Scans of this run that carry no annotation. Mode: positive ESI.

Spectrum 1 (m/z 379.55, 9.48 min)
Mz 379.55 Int 999
Mz 363.54 Int 909
Mz 345.51 Int 741
Mz 301.44 Int 543
Mz 347.49 Int 514
Mz 317.49 Int 474
Mz 379.59 Int 425
Mz 331.48 Int 418
Mz 329.50 Int 416
Mz 285.43 Int 395
Mz 241.36 Int 384
Mz 250.33 Int 384
Mz 173.54 Int 376
Mz 287.41 Int 370
Mz 319.47 Int 366
Mz 199.31 Int 351

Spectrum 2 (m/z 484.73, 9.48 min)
Mz 435.60 Int 999
Mz 435.63 Int 734
Mz 449.66 Int 696
Mz 417.60 Int 671
Mz 467.66 Int 536
Mz 449.63 Int 493
Mz 417.57 Int 476
Mz 467.69 Int 448
Mz 436.60 Int 442
Mz 389.55 Int 426
Mz 357.49 Int 400
Mz 407.57 Int 318
Mz 385.55 Int 312
Mz 431.63 Int 311
Mz 450.67 Int 310
Mz 375.52 Int 308
Mz 297.41 Int 308
Mz 403.54 Int 295
Mz 329.46 Int 292
Mz 389.58 Int 286
Mz 449.70 Int 231
Mz 468.66 Int 213

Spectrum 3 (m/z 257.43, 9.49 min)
Mz 221.37 Int 999
Mz 193.31 Int 606
Mz 147.26 Int 578
Mz 175.29 Int 430
Mz 239.40 Int 367
Mz 175.32 Int 231
Mz 157.26 Int 214
Mz 133.23 Int 210
Mz 81.15 Int 199
Mz 119.20 Int 197
Mz 165.29 Int 191
Mz 193.35 Int 180
Mz 95.18 Int 169
Mz 105.17 Int 163
Mz 123.20 Int 163
Mz 203.34 Int 149

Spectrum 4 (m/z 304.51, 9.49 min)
Mz 191.33 Int 999
Mz 173.30 Int 912
Mz 223.39 Int 873
Mz 95.18 Int 285
Mz 237.38 Int 248
Mz 81.15 Int 233
Mz 209.36 Int 222
Mz 219.36 Int 205
Mz 290.35 Int 203
Mz 269.44 Int 201
Mz 125.18 Int 194
Mz 139.21 Int 147
Mz 149.28 Int 136
Mz 109.21 Int 132
Mz 251.41 Int 131
Mz 107.19 Int 129
Mz 245.36 Int 129

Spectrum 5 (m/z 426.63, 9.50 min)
Mz 409.59 Int 999
Mz 377.53 Int 991
Mz 391.56 Int 718
Mz 331.48 Int 709
Mz 359.50 Int 700
Mz 349.51 Int 575
Mz 317.45 Int 529
Mz 299.42 Int 425
Mz 363.54 Int 361
Mz 345.47 Int 352
Mz 271.40 Int 324
Mz 289.43 Int 294
Mz 335.48 Int 286
Mz 257.37 Int 273
Mz 426.72 Int 269
Mz 391.60 Int 269
Mz 359.54 Int 258

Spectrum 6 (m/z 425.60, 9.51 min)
Mz 409.59 Int 999
Mz 377.53 Int 951
Mz 391.56 Int 934
Mz 331.48 Int 612
Mz 359.50 Int 600
Mz 299.42 Int 432
Mz 363.54 Int 420
Mz 317.45 Int 411
Mz 425.60 Int 398
Mz 349.51 Int 382
Mz 391.60 Int 362
Mz 345.47 Int 323
Mz 243.38 Int 322
Mz 271.40 Int 316
Mz 303.46 Int 313
Mz 335.48 Int 311

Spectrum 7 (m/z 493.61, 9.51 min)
Mz 493.62 Int 999
Mz 493.69 Int 606
Mz 493.66 Int 245
Mz 459.66 Int 210
Mz 477.68 Int 198
Mz 93.16 Int 180
Mz 117.19 Int 157
Mz 173.54 Int 151
Mz 105.17 Int 142
Mz 493.73 Int 139
Mz 143.23 Int 138
Mz 445.63 Int 124
Mz 125.22 Int 120
Mz 445.59 Int 119
Mz 119.20 Int 112
Mz 131.22 Int 106
Mz 81.15 Int 104
Mz 157.26 Int 103
Mz 211.36 Int 102
Mz 399.58 Int 100
Mz 461.64 Int 100
Mz 459.69 Int 83
Mz 476.71 Int 73
Mz 476.67 Int 72
Mz 477.72 Int 70
Mz 475.70 Int 69
Mz 475.67 Int 62

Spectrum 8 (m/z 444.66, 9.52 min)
Mz 395.56 Int 999
Mz 377.53 Int 698
Mz 409.59 Int 675
Mz 349.51 Int 535
Mz 317.45 Int 434
Mz 363.50 Int 415
Mz 395.53 Int 389
Mz 367.54 Int 370
Mz 427.62 Int 365
Mz 335.48 Int 333
Mz 345.48 Int 323
Mz 275.40 Int 317
Mz 303.42 Int 306
Mz 353.51 Int 302
Mz 289.43 Int 295
Mz 391.56 Int 270
Mz 444.75 Int 221
Mz 444.67 Int 193

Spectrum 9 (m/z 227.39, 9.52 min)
Mz 209.36 Int 999
Mz 133.23 Int 958
Mz 173.30 Int 687
Mz 107.19 Int 438
Mz 81.15 Int 421
Mz 191.33 Int 406
Mz 167.27 Int 337
Mz 93.16 Int 321
Mz 95.18 Int 270
Mz 91.14 Int 268
Mz 125.22 Int 263
Mz 149.24 Int 260
Mz 149.28 Int 250
Mz 97.16 Int 249
Mz 131.22 Int 244
Mz 67.12 Int 239
Mz 120.09 Int 75
Mz 55.07 Int 60

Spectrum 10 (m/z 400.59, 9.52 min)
Mz 351.49 Int 999
Mz 365.52 Int 561
Mz 305.44 Int 556
Mz 333.46 Int 531
Mz 291.41 Int 508
Mz 323.47 Int 465
Mz 383.55 Int 431
Mz 109.17 Int 415
Mz 351.53 Int 365
Mz 169.25 Int 365
Mz 273.38 Int 351
Mz 333.50 Int 349
Mz 245.36 Int 343
Mz 231.33 Int 338
Mz 365.56 Int 335
Mz 319.43 Int 326

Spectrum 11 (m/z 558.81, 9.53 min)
Mz 558.93 Int 999
Mz 509.71 Int 920
Mz 491.68 Int 912
Mz 523.74 Int 735
Mz 558.79 Int 703
Mz 431.60 Int 699
Mz 417.57 Int 673
Mz 510.71 Int 651
Mz 509.67 Int 641
Mz 491.71 Int 603
Mz 463.66 Int 563
Mz 541.78 Int 544
Mz 169.25 Int 542
Mz 193.28 Int 537
Mz 147.23 Int 536
Mz 161.26 Int 533
Mz 477.65 Int 531
Mz 217.30 Int 513
Mz 151.22 Int 496
Mz 524.74 Int 487
Mz 491.64 Int 487
Mz 558.75 Int 479
Mz 473.69 Int 474
Mz 477.69 Int 473
Mz 505.74 Int 471
Mz 119.20 Int 468
Mz 542.77 Int 467
Mz 183.28 Int 449

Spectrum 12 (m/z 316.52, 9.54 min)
Mz 221.37 Int 999
Mz 267.42 Int 530
Mz 249.40 Int 341
Mz 203.34 Int 306
Mz 81.15 Int 211
Mz 231.37 Int 203
Mz 187.33 Int 163
Mz 299.48 Int 161
Mz 185.32 Int 151
Mz 119.20 Int 127
Mz 205.36 Int 126
Mz 161.29 Int 124
Mz 121.22 Int 120
Mz 139.21 Int 114
Mz 123.20 Int 108
Mz 67.12 Int 103

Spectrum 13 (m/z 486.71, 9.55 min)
Mz 437.61 Int 999
Mz 451.64 Int 619
Mz 419.59 Int 582
Mz 359.50 Int 491
Mz 391.56 Int 451
Mz 419.62 Int 406
Mz 377.53 Int 401
Mz 405.56 Int 400
Mz 173.54 Int 395
Mz 437.58 Int 370
Mz 469.67 Int 360
Mz 451.68 Int 342
Mz 452.65 Int 333
Mz 345.47 Int 324
Mz 387.53 Int 316
Mz 317.45 Int 291
Mz 341.48 Int 277
Mz 438.62 Int 271
Mz 433.65 Int 200
Mz 470.68 Int 199
Mz 469.71 Int 161
Mz 486.70 Int 155

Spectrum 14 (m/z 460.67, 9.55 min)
Mz 411.57 Int 999
Mz 460.72 Int 729
Mz 393.54 Int 531
Mz 460.66 Int 520
Mz 379.51 Int 517
Mz 460.69 Int 505
Mz 351.49 Int 468
Mz 443.64 Int 453
Mz 319.43 Int 447
Mz 333.46 Int 414
Mz 425.60 Int 380
Mz 393.58 Int 358
Mz 301.41 Int 350
Mz 361.49 Int 316
Mz 161.26 Int 309
Mz 109.17 Int 305
Mz 189.28 Int 294
Mz 273.38 Int 281
Mz 167.24 Int 278

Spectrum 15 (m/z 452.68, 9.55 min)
Mz 435.63 Int 999
Mz 417.60 Int 924
Mz 403.57 Int 906
Mz 357.52 Int 662
Mz 375.55 Int 635
Mz 452.68 Int 565
Mz 385.55 Int 498
Mz 389.58 Int 424
Mz 325.47 Int 378
Mz 435.60 Int 376
Mz 343.49 Int 373
Mz 313.49 Int 360
Mz 173.55 Int 347
Mz 421.60 Int 336
Mz 417.64 Int 326
Mz 371.52 Int 294
Mz 329.50 Int 288
Mz 435.67 Int 277

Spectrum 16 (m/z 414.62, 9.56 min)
Mz 349.51 Int 999
Mz 367.50 Int 821
Mz 317.45 Int 718
Mz 367.54 Int 622
Mz 289.43 Int 619
Mz 339.48 Int 574
Mz 381.57 Int 557
Mz 335.48 Int 543
Mz 307.42 Int 430
Mz 335.44 Int 426
Mz 307.46 Int 420
Mz 289.39 Int 417
Mz 321.49 Int 383
Mz 233.35 Int 376
Mz 271.40 Int 371
Mz 279.40 Int 370

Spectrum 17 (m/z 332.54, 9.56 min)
Mz 251.38 Int 999
Mz 111.15 Int 442
Mz 233.35 Int 293
Mz 332.65 Int 251
Mz 223.35 Int 239
Mz 205.33 Int 219
Mz 123.20 Int 154
Mz 215.32 Int 152
Mz 187.30 Int 127
Mz 252.38 Int 117
Mz 283.43 Int 92
Mz 135.21 Int 63
Mz 195.33 Int 58
Mz 159.27 Int 49
Mz 265.41 Int 47
Mz 153.24 Int 45

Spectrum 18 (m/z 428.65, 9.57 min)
Mz 333.50 Int 999
Mz 393.58 Int 987
Mz 379.55 Int 955
Mz 315.47 Int 940
Mz 411.61 Int 774
Mz 361.52 Int 769
Mz 301.44 Int 755
Mz 379.51 Int 670
Mz 273.42 Int 560
Mz 351.53 Int 505
Mz 347.53 Int 498
Mz 319.43 Int 479
Mz 428.76 Int 435
Mz 351.49 Int 431
Mz 287.45 Int 430
Mz 319.47 Int 406
Mz 329.46 Int 394

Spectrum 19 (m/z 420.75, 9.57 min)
Mz 288.58 Int 999
Mz 420.75 Int 818
Mz 289.58 Int 144
Mz 270.55 Int 115
Mz 262.51 Int 68
Mz 73.10 Int 64
Mz 403.61 Int 62
Mz 403.57 Int 57
Mz 389.55 Int 53
Mz 343.49 Int 44
Mz 385.58 Int 43
Mz 329.46 Int 41
Mz 325.47 Int 38
Mz 420.62 Int 35
Mz 283.41 Int 35
Mz 361.52 Int 33
Mz 301.44 Int 33
Mz 371.55 Int 32

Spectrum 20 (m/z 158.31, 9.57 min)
Mz 158.31 Int 999
Mz 102.19 Int 410
Mz 57.13 Int 284

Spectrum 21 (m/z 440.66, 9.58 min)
Mz 391.56 Int 999
Mz 405.59 Int 818
Mz 423.62 Int 810
Mz 373.53 Int 679
Mz 345.51 Int 446
Mz 391.53 Int 380
Mz 359.50 Int 377
Mz 331.48 Int 369
Mz 313.45 Int 359
Mz 363.54 Int 331
Mz 285.43 Int 295
Mz 423.58 Int 289
Mz 377.57 Int 287
Mz 327.48 Int 274
Mz 405.56 Int 256
Mz 345.48 Int 247
Mz 440.67 Int 149

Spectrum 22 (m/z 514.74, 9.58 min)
Mz 465.64 Int 999
Mz 447.64 Int 910
Mz 479.70 Int 910
Mz 465.67 Int 671
Mz 479.67 Int 529
Mz 447.61 Int 491
Mz 480.67 Int 419
Mz 387.56 Int 390
Mz 405.56 Int 380
Mz 497.70 Int 378
Mz 419.58 Int 376
Mz 429.62 Int 376
Mz 437.61 Int 375
Mz 405.59 Int 373
Mz 433.62 Int 332
Mz 497.73 Int 331
Mz 415.55 Int 328
Mz 461.67 Int 325
Mz 466.64 Int 321
Mz 433.58 Int 314
Mz 345.48 Int 307
Mz 327.45 Int 302
Mz 419.62 Int 288
Mz 514.86 Int 259
Mz 498.70 Int 244
Mz 480.71 Int 240
Mz 466.68 Int 233
Mz 483.67 Int 212

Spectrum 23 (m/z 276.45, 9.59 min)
Mz 168.28 Int 999
Mz 228.36 Int 535
Mz 196.30 Int 524
Mz 214.33 Int 383
Mz 167.27 Int 371
Mz 150.25 Int 202
Mz 195.29 Int 119
Mz 122.23 Int 108
Mz 140.25 Int 107
Mz 178.27 Int 94
Mz 213.32 Int 94
Mz 182.31 Int 72
Mz 108.20 Int 69
Mz 217.34 Int 69
Mz 132.22 Int 66
Mz 149.24 Int 61

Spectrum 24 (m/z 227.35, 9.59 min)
Mz 167.27 Int 999
Mz 139.25 Int 315
Mz 121.22 Int 226
Mz 149.24 Int 192
Mz 195.29 Int 135
Mz 55.07 Int 118
Mz 93.16 Int 107
Mz 111.15 Int 103
Mz 213.32 Int 96
Mz 107.19 Int 93
Mz 97.16 Int 89
Mz 83.13 Int 82
Mz 131.22 Int 71
Mz 95.18 Int 63
Mz 177.27 Int 63
Mz 79.13 Int 62
Mz 67.12 Int 44

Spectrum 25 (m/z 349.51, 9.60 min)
Mz 349.64 Int 999
Mz 349.68 Int 615
Mz 349.51 Int 419
Mz 151.22 Int 383
Mz 91.14 Int 376
Mz 349.55 Int 356
Mz 271.40 Int 291
Mz 289.43 Int 290
Mz 229.35 Int 236
Mz 243.38 Int 232
Mz 331.52 Int 228
Mz 317.45 Int 210
Mz 215.34 Int 209
Mz 257.37 Int 206
Mz 317.49 Int 194
Mz 333.50 Int 193
Mz 331.48 Int 189

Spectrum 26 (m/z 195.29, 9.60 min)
Mz 167.27 Int 999
Mz 139.25 Int 739
Mz 55.07 Int 712
Mz 93.16 Int 519
Mz 195.30 Int 490
Mz 111.15 Int 479
Mz 121.22 Int 470
Mz 83.13 Int 464
Mz 149.24 Int 460
Mz 97.16 Int 426
Mz 79.13 Int 344
Mz 107.19 Int 323
Mz 177.27 Int 232
Mz 131.22 Int 228
Mz 67.12 Int 222
Mz 91.14 Int 160
Mz 95.18 Int 156
Mz 85.11 Int 84
Mz 114.08 Int 83
Mz 110.07 Int 71

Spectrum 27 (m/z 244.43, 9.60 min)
Mz 212.37 Int 999
Mz 149.28 Int 285
Mz 166.32 Int 185
Mz 167.31 Int 145
Mz 244.51 Int 144
Mz 83.17 Int 139
Mz 69.14 Int 110
Mz 81.15 Int 93
Mz 93.16 Int 90
Mz 107.19 Int 74
Mz 57.13 Int 71
Mz 184.35 Int 63
Mz 97.16 Int 60
Mz 67.12 Int 57
Mz 159.27 Int 56
Mz 121.22 Int 51

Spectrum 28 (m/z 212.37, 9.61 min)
Mz 212.37 Int 999
Mz 166.32 Int 949
Mz 149.28 Int 730
Mz 83.17 Int 619
Mz 69.14 Int 590
Mz 81.15 Int 457
Mz 55.11 Int 411
Mz 93.16 Int 362
Mz 194.35 Int 330
Mz 107.19 Int 298
Mz 167.31 Int 267
Mz 67.12 Int 241
Mz 57.13 Int 229
Mz 184.35 Int 218
Mz 97.16 Int 198
Mz 121.22 Int 183
Mz 89.04 Int 118
Mz 55.07 Int 97

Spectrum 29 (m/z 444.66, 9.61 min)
Mz 395.56 Int 999
Mz 377.53 Int 771
Mz 317.45 Int 626
Mz 409.59 Int 618
Mz 349.51 Int 556
Mz 363.50 Int 531
Mz 367.54 Int 457
Mz 275.40 Int 442
Mz 345.48 Int 437
Mz 395.53 Int 404
Mz 257.37 Int 395
Mz 335.48 Int 395
Mz 331.48 Int 384
Mz 427.62 Int 379
Mz 353.51 Int 376
Mz 345.51 Int 375
Mz 444.67 Int 234

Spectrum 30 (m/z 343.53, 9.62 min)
Mz 243.34 Int 999
Mz 143.15 Int 508
Mz 99.08 Int 434
Mz 343.53 Int 270
Mz 83.17 Int 237
Mz 199.27 Int 218
Mz 101.20 Int 190
Mz 125.12 Int 180
Mz 244.34 Int 86
Mz 187.22 Int 82
Mz 343.62 Int 74
Mz 173.54 Int 68
Mz 89.15 Int 66
Mz 299.46 Int 51
Mz 169.19 Int 48
Mz 142.26 Int 36
Mz 295.45 Int 33

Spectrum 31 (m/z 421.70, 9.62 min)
Mz 262.51 Int 999
Mz 421.75 Int 451
Mz 289.58 Int 376
Mz 421.60 Int 215
Mz 94.16 Int 197
Mz 405.59 Int 190
Mz 280.54 Int 173
Mz 421.64 Int 148
Mz 387.56 Int 147
Mz 288.58 Int 142
Mz 263.52 Int 141
Mz 373.53 Int 122
Mz 142.17 Int 95
Mz 327.48 Int 86
Mz 345.51 Int 85
Mz 355.51 Int 83
Mz 343.49 Int 73
Mz 119.20 Int 72
Mz 421.70 Int 61
Mz 404.68 Int 60

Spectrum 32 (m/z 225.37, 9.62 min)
Mz 225.37 Int 999
Mz 225.42 Int 729
Mz 57.09 Int 684
Mz 151.26 Int 573
Mz 165.29 Int 416
Mz 147.26 Int 404
Mz 81.15 Int 350
Mz 184.35 Int 331
Mz 193.31 Int 324
Mz 95.18 Int 311
Mz 133.23 Int 283
Mz 100.21 Int 266
Mz 207.34 Int 264
Mz 225.39 Int 263
Mz 118.10 Int 251
Mz 105.17 Int 235
Mz 119.20 Int 232
Mz 85.04 Int 202
Mz 55.07 Int 153
Mz 115.15 Int 83
Mz 162.13 Int 78
Mz 144.14 Int 78
Mz 114.08 Int 76
Mz 117.09 Int 68

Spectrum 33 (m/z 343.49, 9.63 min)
Mz 243.34 Int 999
Mz 143.15 Int 503
Mz 99.08 Int 499
Mz 83.17 Int 276
Mz 343.53 Int 263
Mz 101.20 Int 248
Mz 199.27 Int 208
Mz 125.12 Int 203
Mz 343.62 Int 82
Mz 89.15 Int 81
Mz 187.22 Int 74
Mz 275.44 Int 70
Mz 169.19 Int 45
Mz 343.49 Int 44
Mz 244.34 Int 44
Mz 299.46 Int 43
Mz 163.24 Int 40
Mz 95.18 Int 34
Mz 267.39 Int 31

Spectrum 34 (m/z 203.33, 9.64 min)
Mz 83.17 Int 999
Mz 55.11 Int 481
Mz 189.30 Int 431
Mz 111.19 Int 418
Mz 69.14 Int 236
Mz 139.21 Int 192
Mz 157.24 Int 191
Mz 143.25 Int 97
Mz 171.27 Int 96
Mz 203.31 Int 87
Mz 93.16 Int 66
Mz 173.54 Int 53
Mz 55.07 Int 52
Mz 121.18 Int 42
Mz 175.29 Int 41
Mz 203.27 Int 37
Mz 129.22 Int 36

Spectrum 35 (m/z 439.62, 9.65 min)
Mz 365.51 Int 999
Mz 323.46 Int 645
Mz 397.57 Int 403
Mz 439.62 Int 393
Mz 361.51 Int 238
Mz 366.52 Int 211
Mz 421.59 Int 148
Mz 407.57 Int 130
Mz 391.56 Int 128
Mz 337.49 Int 125
Mz 405.59 Int 118
Mz 324.46 Int 117
Mz 373.54 Int 99
Mz 423.62 Int 93
Mz 311.45 Int 90
Mz 345.51 Int 85

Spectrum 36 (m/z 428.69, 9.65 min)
Mz 181.30 Int 999
Mz 361.56 Int 450
Mz 379.59 Int 431
Mz 379.55 Int 399
Mz 393.58 Int 399
Mz 361.52 Int 345
Mz 347.53 Int 338
Mz 411.61 Int 330
Mz 329.50 Int 315
Mz 333.50 Int 268
Mz 195.30 Int 256
Mz 301.44 Int 219
Mz 347.49 Int 215
Mz 143.21 Int 202
Mz 301.48 Int 200
Mz 315.47 Int 196

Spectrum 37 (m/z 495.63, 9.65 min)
Mz 495.63 Int 999
Mz 89.13 Int 230
Mz 85.15 Int 217
Mz 133.20 Int 181
Mz 93.16 Int 168
Mz 145.24 Int 167
Mz 119.20 Int 129
Mz 495.71 Int 126
Mz 131.22 Int 123
Mz 173.54 Int 121
Mz 495.67 Int 119
Mz 117.19 Int 118
Mz 159.27 Int 118
Mz 105.17 Int 111
Mz 91.14 Int 111
Mz 95.18 Int 107
Mz 133.23 Int 106
Mz 461.64 Int 106
Mz 479.67 Int 105
Mz 461.67 Int 100
Mz 479.70 Int 94
Mz 463.65 Int 52
Mz 478.69 Int 49

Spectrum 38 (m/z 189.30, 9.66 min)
Mz 83.17 Int 999
Mz 55.11 Int 585
Mz 111.19 Int 357
Mz 189.30 Int 228
Mz 69.14 Int 223
Mz 157.24 Int 173
Mz 139.21 Int 171
Mz 189.31 Int 149
Mz 189.28 Int 90
Mz 143.25 Int 78
Mz 171.27 Int 75
Mz 55.07 Int 61
Mz 93.16 Int 60
Mz 161.26 Int 34

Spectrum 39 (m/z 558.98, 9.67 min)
Mz 117.21 Int 999
Mz 175.31 Int 540
Mz 541.93 Int 342
Mz 233.41 Int 254
Mz 173.54 Int 198
Mz 542.94 Int 197
Mz 115.19 Int 119
Mz 558.93 Int 118
Mz 523.74 Int 115
Mz 558.98 Int 111
Mz 558.79 Int 105
Mz 291.51 Int 93
Mz 118.21 Int 88
Mz 431.60 Int 88
Mz 491.68 Int 84
Mz 463.66 Int 82
Mz 459.62 Int 66
Mz 277.25 Int 64
Mz 509.71 Int 56
Mz 541.77 Int 53
Mz 349.61 Int 52
Mz 477.65 Int 50
Mz 473.65 Int 49
Mz 463.62 Int 48
Mz 558.89 Int 47
Mz 176.31 Int 47
Mz 510.71 Int 43
Mz 449.63 Int 43

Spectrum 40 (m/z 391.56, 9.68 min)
Mz 149.17 Int 999
Mz 391.56 Int 594
Mz 375.55 Int 312
Mz 391.60 Int 294
Mz 357.52 Int 208
Mz 313.45 Int 195
Mz 299.42 Int 190
Mz 329.50 Int 175
Mz 331.48 Int 168
Mz 391.52 Int 168
Mz 359.50 Int 166
Mz 271.40 Int 162
Mz 253.37 Int 148
Mz 285.43 Int 133
Mz 341.48 Int 133
Mz 373.57 Int 131
Mz 71.16 Int 130
Mz 167.20 Int 106

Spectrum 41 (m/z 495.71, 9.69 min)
Mz 495.63 Int 999
Mz 461.67 Int 293
Mz 447.61 Int 229
Mz 479.70 Int 185
Mz 479.67 Int 172
Mz 461.64 Int 168
Mz 429.62 Int 161
Mz 447.65 Int 155
Mz 89.13 Int 153
Mz 173.54 Int 137
Mz 85.15 Int 135
Mz 159.27 Int 134
Mz 495.68 Int 127
Mz 133.20 Int 126
Mz 93.16 Int 122
Mz 145.24 Int 119
Mz 419.59 Int 112
Mz 429.58 Int 109
Mz 401.59 Int 107
Mz 401.56 Int 103
Mz 495.72 Int 90
Mz 461.71 Int 74
Mz 478.69 Int 74
Mz 433.65 Int 66
Mz 460.66 Int 60

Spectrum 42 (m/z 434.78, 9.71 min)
Mz 288.58 Int 999
Mz 434.78 Int 802
Mz 289.58 Int 149
Mz 75.12 Int 98
Mz 270.55 Int 43
Mz 417.60 Int 35

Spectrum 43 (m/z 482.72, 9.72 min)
Mz 465.67 Int 999
Mz 447.64 Int 989
Mz 433.61 Int 927
Mz 447.68 Int 775
Mz 415.59 Int 615
Mz 387.56 Int 561
Mz 405.59 Int 517
Mz 433.58 Int 479
Mz 465.71 Int 457
Mz 465.64 Int 401
Mz 373.53 Int 392
Mz 173.55 Int 376
Mz 419.62 Int 374
Mz 415.62 Int 365
Mz 433.65 Int 358
Mz 448.65 Int 358
Mz 429.62 Int 343
Mz 401.56 Int 340
Mz 355.51 Int 339
Mz 401.59 Int 316
Mz 429.65 Int 315
Mz 466.68 Int 250
Mz 482.68 Int 219
Mz 482.72 Int 211
Mz 419.66 Int 200

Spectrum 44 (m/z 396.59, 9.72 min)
Mz 361.56 Int 999
Mz 379.55 Int 650
Mz 347.49 Int 583
Mz 329.50 Int 480
Mz 319.47 Int 421
Mz 287.41 Int 397
Mz 301.44 Int 381
Mz 379.59 Int 351
Mz 361.52 Int 335
Mz 287.45 Int 320
Mz 305.44 Int 313
Mz 329.46 Int 313
Mz 277.42 Int 304
Mz 333.50 Int 304
Mz 259.39 Int 295
Mz 245.36 Int 278

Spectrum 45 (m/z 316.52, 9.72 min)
Mz 267.42 Int 999
Mz 249.40 Int 909
Mz 231.37 Int 494
Mz 221.37 Int 408
Mz 203.34 Int 271
Mz 149.28 Int 248
Mz 137.20 Int 138
Mz 213.34 Int 122
Mz 185.32 Int 114
Mz 161.29 Int 99
Mz 173.54 Int 94
Mz 81.15 Int 93
Mz 268.43 Int 92
Mz 250.40 Int 80
Mz 299.48 Int 73
Mz 139.21 Int 72
Mz 101.12 Int 34
Mz 139.18 Int 32

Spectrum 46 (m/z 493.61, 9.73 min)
Mz 493.62 Int 999
Mz 493.69 Int 786
Mz 477.68 Int 228
Mz 445.63 Int 226
Mz 493.73 Int 214
Mz 493.66 Int 213
Mz 173.54 Int 187
Mz 133.23 Int 166
Mz 117.19 Int 163
Mz 105.17 Int 155
Mz 211.36 Int 154
Mz 459.66 Int 145
Mz 427.60 Int 133
Mz 125.17 Int 131
Mz 461.64 Int 131
Mz 459.69 Int 124
Mz 177.27 Int 120
Mz 93.16 Int 118
Mz 109.17 Int 113
Mz 91.14 Int 109
Mz 475.70 Int 108
Mz 143.23 Int 107
Mz 79.13 Int 106
Mz 477.72 Int 100
Mz 476.71 Int 100
Mz 477.65 Int 97
Mz 476.67 Int 92
Mz 475.67 Int 90

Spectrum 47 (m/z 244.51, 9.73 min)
Mz 244.51 Int 999
Mz 62.12 Int 334
Mz 57.13 Int 331
Mz 194.32 Int 210
Mz 71.16 Int 174
Mz 148.27 Int 167
Mz 85.19 Int 98
Mz 166.30 Int 84
Mz 176.29 Int 46
Mz 147.26 Int 44
Mz 119.20 Int 37
Mz 107.19 Int 32
Mz 230.37 Int 27
Mz 81.15 Int 27
Mz 212.37 Int 27
Mz 149.24 Int 27

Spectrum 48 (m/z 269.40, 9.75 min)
Mz 205.29 Int 999
Mz 115.15 Int 769
Mz 177.27 Int 764
Mz 111.15 Int 318
Mz 131.22 Int 302
Mz 167.31 Int 292
Mz 149.24 Int 249
Mz 173.30 Int 242
Mz 191.30 Int 241
Mz 237.35 Int 237
Mz 153.24 Int 231
Mz 237.38 Int 229
Mz 159.24 Int 227
Mz 95.18 Int 217
Mz 117.19 Int 205
Mz 107.19 Int 203
Mz 209.32 Int 182

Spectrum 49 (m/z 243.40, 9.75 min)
Mz 194.32 Int 999
Mz 148.27 Int 794
Mz 166.30 Int 421
Mz 176.29 Int 253
Mz 57.13 Int 228
Mz 62.12 Int 202
Mz 226.38 Int 159
Mz 147.26 Int 146
Mz 230.37 Int 141
Mz 212.35 Int 122
Mz 71.16 Int 116
Mz 165.29 Int 90
Mz 120.21 Int 87
Mz 193.31 Int 82
Mz 106.18 Int 77
Mz 150.25 Int 73

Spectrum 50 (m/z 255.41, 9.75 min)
Mz 167.31 Int 999
Mz 237.38 Int 341
Mz 107.19 Int 300
Mz 95.18 Int 276
Mz 149.28 Int 249
Mz 111.15 Int 247
Mz 255.41 Int 216
Mz 97.16 Int 215
Mz 83.13 Int 201
Mz 93.16 Int 184
Mz 135.21 Int 179
Mz 177.30 Int 177
Mz 195.33 Int 175
Mz 223.35 Int 168
Mz 125.18 Int 161
Mz 81.15 Int 157
Mz 55.07 Int 79

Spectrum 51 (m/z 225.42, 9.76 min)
Mz 225.42 Int 999
Mz 100.21 Int 304
Mz 147.26 Int 233
Mz 225.37 Int 222
Mz 193.31 Int 182
Mz 197.35 Int 143
Mz 143.26 Int 135
Mz 83.17 Int 133
Mz 61.10 Int 119
Mz 105.17 Int 76
Mz 57.09 Int 75
Mz 55.11 Int 73
Mz 165.29 Int 66
Mz 175.29 Int 62
Mz 161.29 Int 61
Mz 81.15 Int 61
Mz 118.10 Int 11
Mz 85.04 Int 11
Mz 141.14 Int 10

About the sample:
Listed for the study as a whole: Synechococcus, environmental samples
Acquired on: Orbitrap ID-X
Preparation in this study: Solid-phase extraction (PPL) of marine DOM and algal extracts; LC-MS/MS on Orbitrap ID-X, positive mode, data-dependent MS2.
Study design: Interlaboratory comparison of LC-MS analysis of marine dissolved organic matter and algal extracts. Samples include algal extracts (A), a mixture (M), and dilutions/mixtures thereof, with blanks and QC mixes measured in triplicate in positive mode.
Method: Orbitrap ID-X, positive mode, MS2
Material: marine dissolved organic matter
Extract: PPL solid-phase extraction
Study: DOM Interlab-LCMS 2021 - lab13
Repository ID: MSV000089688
